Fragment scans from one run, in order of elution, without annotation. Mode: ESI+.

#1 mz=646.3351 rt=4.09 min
high, > 33 % at m/z 260.1647.
mid, 8–33 % at m/z 147.1150,261.1635,304.0636,386.2177,392.2413,402.1626,413.1660,469.9684.
low, ≤ 8 % at m/z 168.0099,208.1089,276.1801,329.1820,337.0220,409.1593,429.1635,476.0820,602.3254.

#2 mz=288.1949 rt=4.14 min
high, > 33 % at m/z 159.0679,286.1805,288.1972.
mid, 8–33 % at m/z 146.0599,158.0596,160.0713,172.0779,175.0628,176.0715,184.0749,186.0886,188.0709,189.0765,198.0929.
low, ≤ 8 % at m/z 133.0501,145.0530,147.0656,156.0766,162.0551,173.0785,174.0582,180.0775,182.0908,183.0672,185.0838,191.0578,197.0833,199.0968,200.0753,202.0807,203.9373,212.1104,214.0893,240.1474,258.1895,270.1845.

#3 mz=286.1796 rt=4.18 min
high, > 33 % at m/z 159.0682,175.0651,184.0746,198.0935,286.1829.
mid, 8–33 % at m/z 144.0437,146.0557,158.0603,160.0775,162.0555,172.0769,176.0722,183.0696,186.0814,188.0714,199.0987,212.1049,240.1331,268.1693,270.1826,284.1962.
low, ≤ 8 % at m/z 147.0639,161.0367,163.0612,173.0791,174.0583,185.0818,196.0773,201.0652,202.0915,210.0910,211.0992,216.1052,226.1232,230.1147,244.1693.

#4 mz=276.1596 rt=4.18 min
high, > 33 % at m/z 159.0678,175.0631,274.1795.
mid, 8–33 % at m/z 146.0595,160.0686,162.0558,172.0768,176.0666,186.0889,188.0706,202.0894.
low, ≤ 8 % at m/z 92.0610,131.0651,132.0743,133.0406,135.0723,142.0606,145.0507,147.0652,148.0718,158.0679,161.0675,173.0808,174.0559,175.9084,178.0492,189.0783,191.0579,198.0995,200.1092,212.9276,214.1291,230.1147,242.1588,259.1532,273.2062.

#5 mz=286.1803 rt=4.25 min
high, > 33 % at m/z 159.0675,184.0762,198.0896,286.1786.
mid, 8–33 % at m/z 147.0697,158.0587,162.0558,172.0749,174.0555,175.0640,183.0668,185.0800,186.0809,188.0675.
low, ≤ 8 % at m/z 130.0665,145.0500,146.0608,156.0790,160.0697,171.0698,173.0816,176.0700,187.0873,189.0799,199.0985,202.0839,203.0949,210.1007,212.1057,213.1075,214.1140,226.1248,240.1381,254.1485,268.1612,284.1982.

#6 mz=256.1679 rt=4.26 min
high, > 33 % at m/z 159.0698,175.0644,184.0765,186.0565.
mid, 8–33 % at m/z 146.0608,147.0689,172.0719,188.0700,189.0776,202.0849,256.1688.
low, ≤ 8 % at m/z 93.9538,131.0500,158.0651,160.0668,161.0521,162.0567,168.0755,169.0769,182.0901,185.0788,190.0835,198.0897,200.0682,201.0883,212.0718,214.0909,216.0914,216.9449,230.1620,252.9568.

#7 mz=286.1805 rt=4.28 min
high, > 33 % at m/z 159.0695,172.0759,175.0636,198.0920,286.1802.
mid, 8–33 % at m/z 158.0615,160.0722,162.0583,174.0545,183.0677,184.0771,185.0845,199.0944,212.1050,240.1407.
low, ≤ 8 % at m/z 144.0499,145.0494,146.0607,147.0688,156.0751,173.0845,176.0672,186.0707,187.0597,188.0708,196.0712,200.0735,201.0759,202.0819,210.0984,213.1104,214.1185,226.1232,268.1676,269.1777,284.1980.

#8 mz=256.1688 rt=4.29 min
high, > 33 % at m/z 159.0705,175.0637,184.0788,186.0557,256.1658.
mid, 8–33 % at m/z 119.0684,146.0595,147.0686,156.0763,168.0832,172.0767,173.0839,174.0493,185.0917,188.0693,201.0797,202.0857,220.9348.
low, ≤ 8 % at m/z 157.0333,158.0616,162.0489,170.0567,176.0710,187.0539,189.0761,198.0875,199.1051,200.0706,214.0913,216.1012,234.9448,242.1609,252.9455.

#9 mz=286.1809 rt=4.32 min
high, > 33 % at m/z 159.0679,184.0754,198.0923,286.1814.
mid, 8–33 % at m/z 158.0609,162.0561,172.0766,174.0539,175.0630,183.0670,185.0816,186.0611,188.0695,199.0962,212.1065.
low, ≤ 8 % at m/z 116.0515,130.0634,144.0426,146.0615,147.0650,156.0780,160.0714,168.0828,173.0830,176.0701,182.0967,200.0771,201.0778,202.0902,210.0906,213.1133,226.1271,228.1450,240.1399,268.1690,269.1760.

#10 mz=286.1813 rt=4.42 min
high, > 33 % at m/z 159.0678,172.0747,184.0755,198.0909,286.1800.
mid, 8–33 % at m/z 158.0596,160.0707,162.0539,175.0633,176.0690,183.0668,185.0829,186.0858,188.0721,199.0957,284.1977.
low, ≤ 8 % at m/z 116.0527,130.0632,132.0462,144.0447,145.0484,146.0605,147.0659,156.0789,173.0823,174.0553,180.0820,200.1009,202.0873,212.1055,214.1199,226.1219,227.1225,240.1368,268.1664,270.1815.

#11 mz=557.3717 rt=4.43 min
high, > 33 % at m/z 270.1839,272.1993,286.1777,288.1943.
mid, 8–33 % at m/z 271.1938,273.2025,274.1849,287.1806,298.2123.
low, ≤ 8 % at m/z 159.0680,172.0985,175.0713,185.0605,188.0685,198.1251,220.1292,226.7797,241.1392,258.0035,275.1627,284.2026,286.6953,289.2063,289.7812,291.1643,292.2311,336.1667,413.2288,458.7580,465.2109.

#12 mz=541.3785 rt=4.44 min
high, > 33 % at m/z 270.1843,271.1916,272.1990.
low, ≤ 8 % at m/z 184.0733,185.0171,186.0851,199.1042,238.2478,260.1580,272.0898,273.2033,274.1592,286.1816,287.2187,317.6597,372.3626,402.2629,474.2178.

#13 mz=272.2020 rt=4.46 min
high, > 33 % at m/z 159.0687,270.1865,272.2023.
mid, 8–33 % at m/z 172.0765,184.0760,185.0829.
low, ≤ 8 % at m/z 130.0671,145.0542,146.0614,147.0692,158.0599,160.0712,162.0537,168.0809,169.0850,173.0801,175.0627,183.0659,186.0892,187.0938,188.0744,198.0906,199.0979,200.1052,214.1171,228.1359.

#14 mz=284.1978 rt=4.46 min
high, > 33 % at m/z 159.0667,184.0758,198.0897.
mid, 8–33 % at m/z 132.0451,146.0610,156.0813,158.0601,160.0761,162.0571,172.0766,173.0859,175.0631,176.0680,183.0692,185.0811,186.0612,188.0708,196.0733,199.0927,212.1071,226.1263,240.1373,268.1691,284.1999.
low, ≤ 8 % at m/z 129.0710,130.0700,168.0827,171.0694,174.0538,187.0589,189.0885,197.0836,201.0734,202.0874,244.1632,254.1554.

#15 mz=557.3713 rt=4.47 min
high, > 33 % at m/z 270.1851,272.2009,286.1775,288.1916.
mid, 8–33 % at m/z 271.1922,273.2027,287.1803,289.1999.
low, ≤ 8 % at m/z 116.0717,159.0602,162.0647,216.1099,227.1258,254.1483,270.3329,274.1807,275.0045,284.1998,285.1918,298.2003,301.2017,362.2728.

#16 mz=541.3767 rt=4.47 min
high, > 33 % at m/z 270.1863,272.2016.
mid, 8–33 % at m/z 271.1916,273.2036.
low, ≤ 8 % at m/z 185.1044,199.1045,257.0526,266.1555,269.8390,270.7031,274.1807,286.1886,288.1597,305.1305,308.0435,392.0254,395.2249,433.5042,447.2005,510.2313.

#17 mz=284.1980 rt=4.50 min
high, > 33 % at m/z 159.0674,175.0614,184.0754,198.0914.
mid, 8–33 % at m/z 146.0616,156.0793,158.0600,160.0769,162.0551,172.0764,174.0523,183.0683,185.0812,186.0574,188.0706,199.0976,202.0876,212.1090,226.1281,240.1367,254.1510,284.2006.
low, ≤ 8 % at m/z 92.0484,130.0603,147.0702,168.0823,173.0788,176.0701,182.0989,187.0584,189.0770,197.0836,200.0674,210.0931,213.1130,268.1671.

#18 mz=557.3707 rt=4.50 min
high, > 33 % at m/z 270.1855,272.2020,286.1789,288.1945.
mid, 8–33 % at m/z 287.1801.
low, ≤ 8 % at m/z 162.0534,174.0445,175.0640,183.0635,185.0781,186.0742,214.0818,245.1156,247.1756,260.1692,266.2809,270.0333,271.1893,272.7389,273.2044,275.1848,282.1328,284.2043,286.7084,288.0089,288.2929,289.1985,293.0827,300.1855,315.0532,324.1578,358.1724.

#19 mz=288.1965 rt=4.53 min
high, > 33 % at m/z 159.0686,288.1968.
mid, 8–33 % at m/z 158.0605,162.0555,172.0752,175.0637,184.0762,186.0884,198.0911,286.1808.
low, ≤ 8 % at m/z 130.0650,132.0473,144.0449,145.0517,146.0598,147.0678,160.0720,163.0593,171.0661,173.0806,174.0578,176.0703,183.0694,185.0822,187.0903,188.0699,189.0763,199.0936,200.1008,202.0874,212.1069,214.1207,226.1258,240.1409,268.1714,270.1862.

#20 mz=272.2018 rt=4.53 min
high, > 33 % at m/z 270.1869,272.2024.
mid, 8–33 % at m/z 159.0687,172.0764,184.0764,185.0829.
low, ≤ 8 % at m/z 130.0670,147.0679,158.0647,160.0715,161.0690,168.0809,169.0835,173.0817,174.0849,175.0634,186.0891,187.0925,188.0720,198.0919,199.0972,214.1202.

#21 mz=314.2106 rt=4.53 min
high, > 33 % at m/z 172.0770,175.0617,312.1960,314.2120.
mid, 8–33 % at m/z 89.0403,105.0702,153.1280,159.0699,162.0519,173.0810,174.0567,176.0770,183.0636,184.0725,185.0822,188.0648,189.0750,192.0630,198.0911,200.0724,202.0931,212.0940,216.0960,224.1008,241.1599,296.3326,297.8048.
low, ≤ 8 % at m/z 147.0685,158.0573,171.0638,186.0597,210.0996,214.0945,225.1230,242.1111,272.2112.

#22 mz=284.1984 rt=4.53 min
high, > 33 % at m/z 159.0686,184.0757,198.0917.
mid, 8–33 % at m/z 158.0605,160.0743,162.0549,172.0766,174.0571,175.0632,183.0679,185.0835,186.0585,188.0715,199.0951,212.1070,226.1228,240.1396,284.1981.
low, ≤ 8 % at m/z 129.0721,130.0684,132.0444,145.0565,146.0604,147.0677,155.0760,156.0798,170.0635,171.0680,173.0834,176.0692,196.0761,197.0820,200.0702,202.0857,254.1543,268.1661.

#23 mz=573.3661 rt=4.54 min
high, > 33 % at m/z 286.1812,288.1957.
mid, 8–33 % at m/z 287.1820,289.2032.
low, ≤ 8 % at m/z 132.0444,156.0762,158.0626,159.0686,160.0670,162.0584,163.0728,174.9623,175.0551,187.0609,198.0899,198.1527,199.0958,202.0872,212.0999,213.1130,251.2004,260.1795,272.2011,273.1269,284.2030,285.2016,298.2128,300.1927,310.2296,314.2166,523.1708,573.3655.

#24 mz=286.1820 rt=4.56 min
high, > 33 % at m/z 159.0691,175.0636,184.0763,198.0923,286.1818.
mid, 8–33 % at m/z 146.0602,158.0608,162.0567,172.0758,183.0692,185.0832,186.0856,188.0708,199.0977,212.1084,240.1400,284.2010.
low, ≤ 8 % at m/z 120.0468,130.0640,144.0454,145.0515,147.0672,156.0790,160.0738,163.0561,171.0679,173.0814,174.0558,176.0714,196.0768,200.1005,202.0864,214.1209,226.1228,268.1731,270.1838.

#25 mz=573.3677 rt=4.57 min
high, > 33 % at m/z 286.1814,288.1984.
mid, 8–33 % at m/z 272.1974,273.2061,284.2020,287.1796,289.1965,298.2124,299.2176.
low, ≤ 8 % at m/z 159.0688,185.0874,187.0524,224.9130,227.1170,263.1287,270.1856,285.2037,286.0737,300.1905,551.2842.

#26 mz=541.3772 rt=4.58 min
high, > 33 % at m/z 270.1861,272.2012.
mid, 8–33 % at m/z 271.1904.
low, ≤ 8 % at m/z 185.0826,273.2050,274.2068.

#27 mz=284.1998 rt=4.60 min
high, > 33 % at m/z 159.0670,184.0765,186.0569,198.0926.
mid, 8–33 % at m/z 146.0583,158.0585,160.0741,162.0548,172.0754,174.0550,175.0613,183.0673,185.0840,188.0685,199.0940,212.1051,226.1211,240.1385,268.1687,284.2008.
low, ≤ 8 % at m/z 115.0510,120.0401,130.0686,145.0533,147.0675,156.0804,167.0723,168.0818,170.0703,173.0857,176.0726,197.0836,200.0729,202.0860,214.1200,254.1518.

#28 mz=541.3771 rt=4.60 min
high, > 33 % at m/z 270.1852,272.2015.
mid, 8–33 % at m/z 271.1895,273.2058.

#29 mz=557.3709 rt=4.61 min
high, > 33 % at m/z 270.1861,272.2019,286.1812.
mid, 8–33 % at m/z 271.1870,273.2039,287.1827,288.1919.
low, ≤ 8 % at m/z 69.0701,137.0719,184.0740,185.0785,186.0494,199.0960,212.1213,226.1187,230.2010,277.1976,284.2006,285.2049,286.0379,289.2019,290.8935,292.1668,325.2031,329.3427,333.1362,541.1831.

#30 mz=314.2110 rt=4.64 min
high, > 33 % at m/z 159.0681,172.0756,184.0758,314.2106.
mid, 8–33 % at m/z 146.0602,158.0583,160.0744,162.0547,173.0787,174.0568,175.0615,185.0826,188.0685,196.0715,198.0898,202.0873,210.0932,216.1015,296.2018,312.1934.
low, ≤ 8 % at m/z 115.0510,145.0533,154.0565,155.0664,170.0980,176.0717,177.0791,186.0735,189.0514,200.0967,212.1128,225.1037,226.1186,230.1115,244.1370,297.2030.

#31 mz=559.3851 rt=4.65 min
high, > 33 % at m/z 270.1838,272.2016,288.1962.
mid, 8–33 % at m/z 273.2023,286.1806,289.1940.
low, ≤ 8 % at m/z 144.0768,159.0685,172.0739,175.0549,184.0706,214.1283,264.8992,268.1772,270.7890,271.1987,274.1741,279.0151,282.1434,287.1982,290.2013,298.2151,299.2304,302.2651,368.0223,500.2318.

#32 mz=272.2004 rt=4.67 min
high, > 33 % at m/z 272.2006.
mid, 8–33 % at m/z 159.0683,172.0779,184.0764,185.0816,270.1868.
low, ≤ 8 % at m/z 130.0670,145.0503,146.0604,147.0670,160.0715,168.0820,169.0820,173.0816,174.0911,175.0631,183.0752,183.8925,186.0714,187.0622,188.0806,189.0822,192.0597,198.0910,200.0774,214.1220.

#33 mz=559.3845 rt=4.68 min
high, > 33 % at m/z 270.1878,272.2044,288.1964.
mid, 8–33 % at m/z 256.1241,271.1915,274.1632,298.2143,335.0004,436.0572.
low, ≤ 8 % at m/z 172.0741,217.1237,253.1237,260.1797,273.1771,281.1168,289.2030,296.2011,299.2256,300.1746,364.1323,379.1723,383.1296.

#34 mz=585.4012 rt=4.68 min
high, > 33 % at m/z 288.1962,298.2176.
mid, 8–33 % at m/z 296.2040,299.2226,300.2023.
low, ≤ 8 % at m/z 178.0448,184.0741,198.0990,203.0185,203.0912,213.7650,253.0932,270.2063,272.2113,286.2042,287.1725,289.1919,294.1751,295.2147,297.2055,301.2025,302.1768,310.1848,314.1989,314.3636,382.2443,582.3600.

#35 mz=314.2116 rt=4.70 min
high, > 33 % at m/z 159.0688,172.0746,314.2120.
mid, 8–33 % at m/z 158.0599,160.0743,162.0537,173.0825,174.0561,175.0646,184.0758,186.0875,188.0700,198.0933,216.1019.
low, ≤ 8 % at m/z 71.0868,132.0458,146.0560,176.0682,181.0853,183.0664,185.0853,189.0707,196.0756,199.0927,200.1063,202.0896,209.0752,210.0891,212.1035,214.1220,217.1017,230.1152,231.1265,245.1082,296.1968,312.1940.

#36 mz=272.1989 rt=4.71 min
high, > 33 % at m/z 272.1982.
mid, 8–33 % at m/z 159.0692,172.0768,175.0637,184.0771,185.0838,186.0668,270.1865.
low, ≤ 8 % at m/z 130.0596,142.0654,146.0575,147.0425,158.0614,160.0785,161.0685,162.0569,168.0811,169.0771,170.0731,173.0868,174.0613,177.0638,183.0721,187.0599,188.0701,198.0898,199.0881,200.0732,214.0911,228.1359,255.1761.

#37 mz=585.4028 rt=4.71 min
high, > 33 % at m/z 288.1903,298.2162.
mid, 8–33 % at m/z 289.2008,296.1968,299.2174,300.2103.
low, ≤ 8 % at m/z 163.0565,172.0780,184.0739,197.0685,203.9003,258.1272,263.0248,271.1814,273.2110,277.1126,280.2089,286.2041,287.8716,301.1995,314.2145,330.1297,333.9976,347.1838,451.8774,582.2673.

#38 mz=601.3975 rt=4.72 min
high, > 33 % at m/z 288.1932,314.2095.
mid, 8–33 % at m/z 289.1954,312.2075,315.2149.
low, ≤ 8 % at m/z 55.9798,155.0188,159.0685,161.0765,162.0541,163.0565,172.0774,174.0529,182.0645,184.0739,186.1031,214.1097,216.0916,217.0953,230.1138,245.0257,248.7212,284.2137,296.2009,299.1923,301.1138,313.2572,313.9053,314.0720,316.2148,317.2178,360.1776,365.2032,391.1180,423.2413,544.0931.

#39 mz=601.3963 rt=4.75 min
high, > 33 % at m/z 288.1959,314.2116.
mid, 8–33 % at m/z 159.0686,312.1940,315.2150.
low, ≤ 8 % at m/z 116.0720,162.0570,163.0518,172.0741,174.0614,185.0872,188.0648,198.1085,202.0932,219.1005,245.1057,261.1367,289.1951,289.9269,296.2011,298.2231,302.2166,306.8931,313.1933,314.0646,316.2136,395.9866,484.8137,485.8387,548.3989.

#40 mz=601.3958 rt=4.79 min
high, > 33 % at m/z 314.2119,315.2112.
mid, 8–33 % at m/z 288.1941,289.1974,312.1969.
low, ≤ 8 % at m/z 85.0329,160.0730,172.0784,175.0595,185.0873,193.0892,200.1137,216.1012,231.1208,245.1434,270.2064,274.1815,286.1882,287.1754,296.2031,298.2122,299.1375,311.1623,313.2017,313.3686,313.9974,314.3800,314.8273,316.2169,317.0593,319.2422,342.1196,392.1907.

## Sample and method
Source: Pseudomonas aeruginosa
Mass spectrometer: microTOF LC
Strain: PA14
Extract: ethyl acetate/methanol
Genotype: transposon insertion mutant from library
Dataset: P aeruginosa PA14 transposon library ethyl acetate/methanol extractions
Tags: proteomics
Accession: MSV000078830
